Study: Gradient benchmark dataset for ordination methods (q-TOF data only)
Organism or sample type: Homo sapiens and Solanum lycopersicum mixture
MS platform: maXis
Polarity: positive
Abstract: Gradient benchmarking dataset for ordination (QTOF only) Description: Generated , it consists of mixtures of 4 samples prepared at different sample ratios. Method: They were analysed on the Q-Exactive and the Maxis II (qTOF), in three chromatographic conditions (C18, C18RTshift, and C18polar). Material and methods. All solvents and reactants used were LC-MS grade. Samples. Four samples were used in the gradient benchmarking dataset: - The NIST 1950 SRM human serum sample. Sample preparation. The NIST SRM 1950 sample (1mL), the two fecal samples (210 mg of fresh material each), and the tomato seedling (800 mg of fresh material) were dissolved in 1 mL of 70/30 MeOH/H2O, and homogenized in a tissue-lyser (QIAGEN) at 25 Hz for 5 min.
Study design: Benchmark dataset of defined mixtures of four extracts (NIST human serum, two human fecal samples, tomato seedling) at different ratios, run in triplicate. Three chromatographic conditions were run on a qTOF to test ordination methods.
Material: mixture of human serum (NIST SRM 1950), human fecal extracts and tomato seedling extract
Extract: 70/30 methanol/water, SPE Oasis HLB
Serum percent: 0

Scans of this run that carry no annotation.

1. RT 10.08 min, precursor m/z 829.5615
data = [
    (426.2724,1.000),
    (427.2823,0.589),
    (829.5552,0.312),
    (573.4905,0.257),
    (471.3391,0.167),
    (428.2858,0.165),
    (472.3434,0.130),
    (184.0727,0.127),
    (375.2543,0.088),
    (474.2206,0.071),
    (267.0890,0.065),
    (151.0766,0.055),
    (409.1842,0.054),
    (461.2527,0.052)
]

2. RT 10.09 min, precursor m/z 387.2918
data = [
    (191.1059,1.000),
    (151.0753,0.455),
    (368.2569,0.451),
    (135.0440,0.350),
    (205.1216,0.213),
    (177.0911,0.135),
    (136.0489,0.130),
    (190.1314,0.120),
    (192.1105,0.118),
    (175.1092,0.109),
    (369.2577,0.099),
    (163.1128,0.091),
    (385.2565,0.083),
    (145.1021,0.076)
]

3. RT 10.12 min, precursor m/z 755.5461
data = [
    (375.2501,1.000),
    (403.2819,0.464),
    (376.2540,0.244),
    (184.0728,0.202),
    (404.2853,0.092),
    (377.2554,0.042),
    (125.0210,0.021),
    (405.3013,0.017),
    (592.4312,0.016),
    (376.3163,0.015),
    (407.2793,0.013),
    (401.2668,0.011),
    (399.2472,0.010)
]

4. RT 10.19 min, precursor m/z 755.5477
data = [
    (375.2503,1.000),
    (403.2812,0.471),
    (376.2537,0.228),
    (592.4335,0.165),
    (184.0725,0.160),
    (404.2851,0.132),
    (593.4420,0.067),
    (610.4493,0.039),
    (377.2556,0.033),
    (401.2645,0.032),
    (400.2499,0.028),
    (399.2492,0.026),
    (343.2614,0.024),
    (405.2924,0.022)
]

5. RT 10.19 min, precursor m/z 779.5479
data = [
    (399.2502,1.000),
    (403.2808,0.778),
    (401.2659,0.216),
    (400.2534,0.216),
    (184.0731,0.072),
    (402.2677,0.068),
    (777.5361,0.040),
    (404.2849,0.037),
    (776.5220,0.036),
    (125.0208,0.036),
    (209.0718,0.025),
    (123.0434,0.022),
    (343.2577,0.022),
    (403.1925,0.021)
]

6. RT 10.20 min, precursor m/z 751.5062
data = [
    (375.2513,1.000),
    (399.2499,0.625),
    (592.4374,0.585),
    (403.2818,0.298),
    (593.4386,0.197),
    (401.2686,0.172),
    (610.4435,0.120),
    (400.2490,0.119),
    (376.2558,0.065),
    (425.3372,0.054),
    (165.0934,0.053),
    (402.2692,0.051),
    (592.3735,0.051),
    (608.4304,0.047)
]

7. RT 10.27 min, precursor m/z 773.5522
data = [
    (401.2662,1.000),
    (403.2811,0.993),
    (393.2617,0.895),
    (404.2851,0.207),
    (394.2664,0.198),
    (402.2682,0.193),
    (405.2942,0.068),
    (395.2643,0.062),
    (299.1323,0.048),
    (405.2614,0.041),
    (331.2125,0.037),
    (407.2664,0.036),
    (180.0954,0.035),
    (175.1095,0.034)
]

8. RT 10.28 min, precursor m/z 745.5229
data = [
    (375.2510,1.000),
    (393.2605,0.231),
    (376.2542,0.213),
    (394.2656,0.048),
    (125.0218,0.028),
    (377.2578,0.025),
    (403.2819,0.024),
    (293.2481,0.018),
    (262.1779,0.016)
]

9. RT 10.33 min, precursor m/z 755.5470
data = [
    (375.2498,1.000),
    (403.2815,0.605),
    (376.2541,0.222),
    (404.2849,0.147),
    (401.2670,0.130),
    (184.0729,0.048),
    (402.2687,0.039),
    (377.2563,0.027),
    (125.0201,0.019),
    (405.2904,0.018),
    (293.2477,0.010)
]

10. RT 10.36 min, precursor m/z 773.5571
data = [
    (393.2607,1.000),
    (403.2813,0.299),
    (401.2661,0.270),
    (394.2638,0.217),
    (402.2696,0.082),
    (404.2847,0.077),
    (405.2955,0.047),
    (395.2639,0.024),
    (333.2401,0.024)
]

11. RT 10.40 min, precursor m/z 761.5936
data = [
    (379.2818,1.000),
    (405.2968,0.569),
    (380.2844,0.237),
    (184.0730,0.201),
    (403.2804,0.133),
    (406.3004,0.127),
    (393.2620,0.104),
    (402.2713,0.054),
    (375.2521,0.052),
    (401.2678,0.044),
    (381.2875,0.040),
    (376.2510,0.032),
    (404.2856,0.031),
    (394.2623,0.018)
]

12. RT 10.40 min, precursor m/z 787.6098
data = [
    (405.2978,1.000),
    (406.2986,0.272),
    (184.0726,0.195),
    (403.2802,0.156),
    (401.2649,0.073),
    (433.2912,0.056),
    (402.2699,0.049),
    (404.2834,0.043),
    (407.3058,0.030),
    (185.0743,0.015)
]

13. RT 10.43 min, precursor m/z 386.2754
data = [
    (135.0453,1.000),
    (161.0603,0.145),
    (368.2622,0.130),
    (313.1775,0.111),
    (91.0554,0.110),
    (136.0449,0.105),
    (107.0840,0.079),
    (93.0739,0.067),
    (133.0655,0.061),
    (149.1319,0.059),
    (95.0872,0.058),
    (105.0720,0.055),
    (270.2797,0.050),
    (121.1072,0.049)
]

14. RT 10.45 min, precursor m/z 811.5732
data = [
    (433.2919,1.000),
    (401.2673,0.256),
    (434.2951,0.225),
    (184.0716,0.060),
    (402.2702,0.055),
    (435.3005,0.042),
    (373.2352,0.033),
    (435.2632,0.014),
    (331.2561,0.010)
]

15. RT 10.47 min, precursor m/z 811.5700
data = [
    (433.2917,1.000),
    (434.2957,0.271),
    (401.2655,0.242),
    (402.2706,0.064),
    (435.2975,0.036),
    (373.2337,0.023),
    (184.0724,0.021),
    (373.1816,0.011),
    (374.2401,0.010)
]

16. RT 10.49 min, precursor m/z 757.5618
data = [
    (401.2656,1.000),
    (402.2694,0.248),
    (379.2814,0.223),
    (380.2846,0.058),
    (184.0732,0.050),
    (403.2734,0.030),
    (341.2444,0.013)
]

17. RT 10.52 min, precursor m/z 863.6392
data = [
    (485.3596,1.000),
    (486.3632,0.303),
    (484.3522,0.106),
    (401.2664,0.069),
    (487.3639,0.046),
    (402.2714,0.016)
]

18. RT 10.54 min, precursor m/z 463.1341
data = [
    (225.0426,1.000),
    (299.0611,0.977),
    (223.0626,0.496),
    (165.0918,0.448),
    (203.1069,0.397),
    (281.0522,0.217),
    (226.0444,0.212),
    (300.0621,0.211),
    (227.0423,0.151),
    (207.0336,0.150),
    (301.0586,0.138),
    (285.0099,0.131),
    (283.0338,0.104),
    (224.0658,0.088)
]

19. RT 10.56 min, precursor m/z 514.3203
data = [
    (178.0503,1.000),
    (238.0695,0.767),
    (412.2833,0.690),
    (160.0415,0.648),
    (372.2516,0.580),
    (134.0613,0.277),
    (514.3177,0.228),
    (373.2498,0.188),
    (196.0630,0.182),
    (354.2416,0.179),
    (151.0762,0.176),
    (413.2852,0.170),
    (355.2444,0.141),
    (121.1051,0.119)
]

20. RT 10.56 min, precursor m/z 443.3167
data = [
    (165.0910,1.000),
    (149.0955,0.257),
    (203.1059,0.177),
    (443.3115,0.086),
    (137.0955,0.077),
    (177.0884,0.062),
    (166.0962,0.055),
    (189.0892,0.047),
    (427.3571,0.041),
    (217.1234,0.036),
    (109.1054,0.034),
    (189.1327,0.033),
    (151.0769,0.032),
    (191.1062,0.031)
]

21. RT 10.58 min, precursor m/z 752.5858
data = [
    (374.3029,1.000),
    (401.2652,0.436),
    (375.3057,0.293),
    (375.2498,0.082),
    (402.2686,0.069),
    (376.3103,0.032),
    (377.2690,0.030),
    (376.2573,0.012),
    (319.2622,0.011)
]

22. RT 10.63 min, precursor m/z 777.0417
data = [
    (401.2656,1.000),
    (398.2580,0.162),
    (402.2691,0.147),
    (398.7598,0.082),
    (209.1195,0.072),
    (218.1251,0.047),
    (399.2610,0.025),
    (125.0208,0.018)
]

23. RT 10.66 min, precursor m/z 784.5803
data = [
    (401.2654,1.000),
    (402.2691,0.497),
    (405.2970,0.229),
    (403.2725,0.208),
    (406.3010,0.059),
    (404.2760,0.032),
    (184.0736,0.023),
    (125.0209,0.019),
    (301.2520,0.014),
    (398.7596,0.013),
    (209.1204,0.011)
]

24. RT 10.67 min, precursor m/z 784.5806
data = [
    (401.2657,1.000),
    (402.2689,0.397),
    (405.2967,0.312),
    (403.2723,0.136),
    (406.2994,0.073),
    (125.0211,0.024),
    (184.0729,0.020),
    (404.2758,0.016),
    (209.1208,0.011),
    (398.7583,0.011)
]

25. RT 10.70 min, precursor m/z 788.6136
data = [
    (405.2970,1.000),
    (406.2993,0.248),
    (402.2692,0.136),
    (401.2654,0.081),
    (403.2719,0.075),
    (184.0740,0.073),
    (407.3033,0.057),
    (336.1731,0.028),
    (301.2512,0.015),
    (345.2764,0.015),
    (333.1730,0.014),
    (435.1992,0.011),
    (346.2765,0.010),
    (404.2752,0.010)
]

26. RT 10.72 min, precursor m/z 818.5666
data = [
    (440.2895,1.000),
    (401.2660,0.235),
    (441.2916,0.225),
    (277.2123,0.082),
    (402.2696,0.059),
    (405.2951,0.050),
    (442.2891,0.043),
    (439.2494,0.041),
    (375.2184,0.033),
    (186.0618,0.030),
    (437.2014,0.025),
    (475.2354,0.024),
    (441.2439,0.022),
    (443.3113,0.018)
]

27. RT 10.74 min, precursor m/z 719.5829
data = [
    (379.2801,1.000),
    (363.2866,0.518),
    (380.2885,0.277),
    (377.2601,0.161),
    (308.2956,0.112),
    (341.1618,0.070),
    (362.2936,0.067),
    (364.2943,0.062),
    (309.2985,0.062),
    (184.0766,0.060),
    (261.2552,0.060),
    (380.2425,0.049),
    (381.2814,0.048),
    (343.1820,0.047)
]

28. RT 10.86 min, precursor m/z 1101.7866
data = [
    (439.2348,1.000),
    (337.1674,0.922),
    (441.2315,0.333),
    (339.1626,0.260),
    (440.2394,0.240),
    (338.1707,0.193),
    (436.2272,0.161),
    (376.2045,0.096),
    (437.2233,0.093),
    (379.2025,0.074),
    (377.2077,0.073),
    (378.1866,0.068),
    (361.1995,0.067),
    (442.2318,0.067)
]

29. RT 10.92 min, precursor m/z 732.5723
data = [
    (379.2811,1.000),
    (377.2659,0.309),
    (380.2850,0.102),
    (378.2691,0.059),
    (376.2730,0.056),
    (376.7756,0.029),
    (339.2217,0.010)
]

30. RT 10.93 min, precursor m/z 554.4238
data = [
    (339.2190,1.000),
    (321.2112,0.276),
    (340.2181,0.192),
    (149.0144,0.188),
    (223.0549,0.162),
    (339.2799,0.149),
    (167.0216,0.144),
    (207.1329,0.136),
    (265.2549,0.129),
    (376.2760,0.129),
    (131.0024,0.123),
    (121.0995,0.109),
    (357.2358,0.106),
    (377.2804,0.105)
]
